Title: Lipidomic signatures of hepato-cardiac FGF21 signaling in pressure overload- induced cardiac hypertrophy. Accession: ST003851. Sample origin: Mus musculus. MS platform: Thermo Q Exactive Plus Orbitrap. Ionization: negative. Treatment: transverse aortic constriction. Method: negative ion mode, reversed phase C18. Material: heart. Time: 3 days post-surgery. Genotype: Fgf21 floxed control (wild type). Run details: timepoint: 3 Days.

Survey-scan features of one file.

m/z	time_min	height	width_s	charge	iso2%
453.018	8.06	6.2e4	34	-	-
459.028	8.06	6.1e4	9	-	-
659.036	8.07	8.4e4	14	-	-
527.035	8.07	8.0e4	14	-	-
358.996	8.07	7.5e4	17	-	-
327.008	8.07	7.2e4	33	-	-
513.019	8.07	6.7e4	35	-	-
581.044	8.07	6.1e4	15	-	-
849.585	8.08	1.6e5	12	1	-
889.453	8.08	9.8e4	10	-	-
267.010	8.08	7.6e4	20	-	-
627.029	8.08	7.5e4	20	-	-
485.025	8.08	7.3e4	38	-	-
525.020	8.08	6.6e4	3	-	-
673.033	8.08	6.4e4	12	-	-
315.008	8.09	7.1e4	14	-	-
461.043	8.09	6.5e4	42	-	-
395.016	8.09	6.4e4	13	-	-
481.333	8.10	7.9e4	22	-	-
305.003	8.10	7.3e4	26	-	-
569.024	8.10	7.1e4	37	-	-
447.009	8.10	7.0e4	10	-	-
598.506	8.10	6.9e4	4	-	-
917.421	8.10	6.1e4	10	-	-
344.998	8.11	6.0e4	5	-	-
918.420	8.12	1.4e5	5	1	-
924.471	8.12	1.1e5	14	1	-
389.006	8.12	8.4e4	9	-	-
399.010	8.12	8.2e4	40	-	-
527.015	8.12	7.5e4	16	-	-
260.999	8.12	7.3e4	35	-	-
491.034	8.12	6.8e4	31	-	-
585.019	8.12	6.0e4	13	-	-
236.996	8.12	5.9e4	19	-	-
697.050	8.12	5.9e4	6	-	-
157.900	8.13	1.1e5	12	-	-
230.988	8.13	8.1e4	6	-	-
915.421	8.14	6.2e4	10	-	-
297.153	8.14	6.0e4	11	-	-
923.464	8.15	2.2e5	13	-	-
317.006	8.15	8.8e4	13	-	-
891.429	8.15	7.9e4	6	-	-
838.552	8.15	6.5e4	5	-	-
575.016	8.15	6.3e4	19	-	-
840.517	8.17	2.2e5	14	1	-
916.421	8.17	9.8e4	6	-	-
651.049	8.17	6.5e4	19	-	-
507.028	8.18	7.6e4	40	-	-
541.051	8.18	6.0e4	7	-	-
221.004	8.20	8.8e4	23	-	-
413.026	8.20	8.1e4	13	-	-
353.025	8.21	9.6e4	27	-	-
804.547	8.21	9.3e4	10	-	-
989.446	8.21	8.4e4	7	-	-
665.044	8.21	7.0e4	19	-	-
161.912	8.21	6.5e4	31	-	-
348.993	8.21	6.2e4	27	-	-
230.988	8.21	6.1e4	7	-	-
641.026	8.21	6.0e4	26	-	-
867.596	8.22	1.5e5	13	1	-
473.283	8.22	1.5e5	14	-	-
1071.389	8.22	8.5e4	10	-	-
597.019	8.22	7.9e4	27	-	-
577.032	8.22	6.7e4	51	-	-
1069.389	8.22	6.4e4	8	-	-
911.430	8.23	1.3e5	9	1	55
277.011	8.23	7.0e4	27	-	-
567.028	8.23	6.6e4	34	-	-
218.988	8.24	1.5e5	45	-	-
162.998	8.24	8.6e4	24	-	-
814.553	8.24	7.0e4	22	-	-
335.014	8.25	6.7e4	35	-	-
249.978	8.25	6.4e4	4	-	-
293.176	8.26	1.0e5	38	-	-
1070.388	8.26	8.4e4	12	-	-
220.887	8.28	2.2e5	4	-	-
206.988	8.28	1.0e5	27	-	-
222.884	8.28	9.2e4	7	-	-
827.565	8.28	6.2e4	26	-	-
866.593	8.29	2.4e5	14	-	-
751.539	8.29	7.2e4	9	-	-
193.086	8.29	6.9e4	34	-	-
813.550	8.30	2.3e5	22	-	-
1207.770	8.30	1.6e5	10	1	-
307.002	8.30	7.8e4	29	-	-
230.988	8.30	7.7e4	8	-	-
549.038	8.30	6.3e4	20	-	-
897.460	8.32	1.4e5	8	1	-
445.012	8.32	6.5e4	37	-	-
259.901	8.33	2.2e5	14	-	-
202.856	8.33	1.5e5	15	-	-
243.953	8.33	8.2e4	14	-	-
413.006	8.33	6.7e4	20	-	-
287.013	8.33	6.5e4	36	-	-
332.827	8.34	1.4e5	13	-	-
182.986	8.34	6.9e4	37	-	-
249.016	8.34	6.7e4	20	-	-
752.525	8.35	6.0e4	10	-	-
303.008	8.36	7.6e4	28	-	-
417.017	8.36	6.7e4	22	-	-
195.007	8.36	6.3e4	32	-	-
216.845	8.36	6.2e4	14	-	-
199.850	8.37	1.9e5	13	-	-
385.031	8.37	6.7e4	25	-	-
864.450	8.37	6.2e4	15	1	-
256.906	8.38	1.2e5	16	-	-
229.861	8.38	7.4e4	14	-	-
767.546	8.40	9.0e4	8	-	-
320.998	8.40	7.0e4	28	-	-
219.832	8.40	6.7e4	23	-	-
287.904	8.41	1.6e5	13	-	-
301.956	8.41	1.4e5	15	-	-
359.846	8.41	9.9e4	11	-	-
401.881	8.41	9.3e4	12	-	-
243.914	8.41	7.2e4	14	-	-
183.006	8.41	6.2e4	33	-	-
230.988	8.41	5.9e4	4	-	-
913.454	8.42	1.4e5	15	1	-
762.566	8.42	7.7e4	29	-	-
505.012	8.42	6.7e4	20	-	-
245.004	8.43	9.7e4	26	-	-
314.861	8.43	8.9e4	17	-	-
315.008	8.43	8.2e4	53	-	-
255.026	8.43	6.1e4	44	-	-
341.858	8.45	2.2e5	14	-	-
373.011	8.46	1.4e5	20	-	-
212.997	8.46	8.8e4	13	-	-
343.853	8.46	8.1e4	13	-	-
230.988	8.46	7.6e4	5	-	-
913.583	8.47	1.7e5	8	1	-
194.988	8.47	9.0e4	20	-	-
216.992	8.47	6.8e4	24	-	-
647.053	8.47	6.5e4	25	-	-
255.006	8.47	6.4e4	34	-	-
185.002	8.47	6.3e4	22	-	-
269.005	8.47	6.1e4	8	-	-
545.043	8.47	5.9e4	28	-	-
358.996	8.48	7.0e4	27	-	-
367.021	8.48	7.0e4	32	-	-
207.004	8.48	6.7e4	77	-	-
397.011	8.48	6.3e4	12	-	-
842.592	8.49	1.1e5	9	1	-
321.018	8.49	9.0e4	33	-	-
187.097	8.49	6.8e4	78	-	-
923.475	8.49	6.0e4	3	-	-
887.566	8.50	2.4e5	9	1	19
305.023	8.50	1.2e5	21	-	-
340.860	8.50	1.0e5	8	-	-
509.024	8.50	8.0e4	20	-	-
435.028	8.50	7.4e4	48	-	-
389.006	8.50	6.9e4	20	-	-
289.012	8.52	8.0e4	21	-	-
481.030	8.52	6.2e4	24	-	-
469.030	8.53	1.2e5	71	-	-
651.029	8.53	6.0e4	40	-	-
431.033	8.53	5.9e4	37	-	-
823.442	8.54	1.1e5	13	-	-
537.018	8.54	8.0e4	79	-	-
429.037	8.54	7.4e4	19	-	-
319.039	8.54	7.3e4	12	-	-
363.009	8.54	6.5e4	35	-	-
459.028	8.54	6.1e4	28	-	-
266.990	8.54	6.0e4	42	-	-
864.613	8.55	1.5e5	7	1	-
599.035	8.55	7.9e4	37	-	-
677.043	8.55	6.2e4	4	-	-
833.555	8.55	2.5e5	13	1	-
431.016	8.55	6.9e4	25	-	-
587.015	8.55	6.8e4	23	-	-
395.035	8.55	5.9e4	3	-	-
1026.523	8.57	2.5e5	24	-	-
201.940	8.57	1.0e5	22	-	-
601.031	8.57	8.1e4	76	-	-
525.019	8.57	7.6e4	13	-	-
559.021	8.57	7.1e4	5	-	-
335.034	8.57	6.5e4	5	-	-
623.034	8.57	6.3e4	26	-	-
178.994	8.57	6.1e4	9	-	-
1029.525	8.58	1.1e5	9	-	-
158.892	8.58	1.0e5	13	-	-
220.984	8.58	7.1e4	37	-	-
385.011	8.58	6.1e4	27	-	-
204.940	8.59	1.4e5	28	-	-
896.586	8.59	1.2e5	5	-	-
190.887	8.59	9.5e4	19	-	-
178.977	8.59	9.3e4	31	-	-
513.019	8.59	8.1e4	27	-	-
171.006	8.59	6.6e4	52	-	-
539.035	8.59	6.5e4	39	-	-
457.031	8.59	5.9e4	5	-	-
162.892	8.60	2.2e5	48	-	-
715.567	8.60	1.2e5	5	-	-
870.560	8.60	9.7e4	10	-	-
525.056	8.60	6.7e4	50	-	-
295.001	8.60	6.4e4	40	-	-
160.891	8.61	1.5e5	24	-	-
206.972	8.61	1.3e5	19	-	-
877.739	8.61	1.0e5	9	-	-
816.556	8.61	8.1e4	10	-	-
587.053	8.61	7.3e4	21	-	-
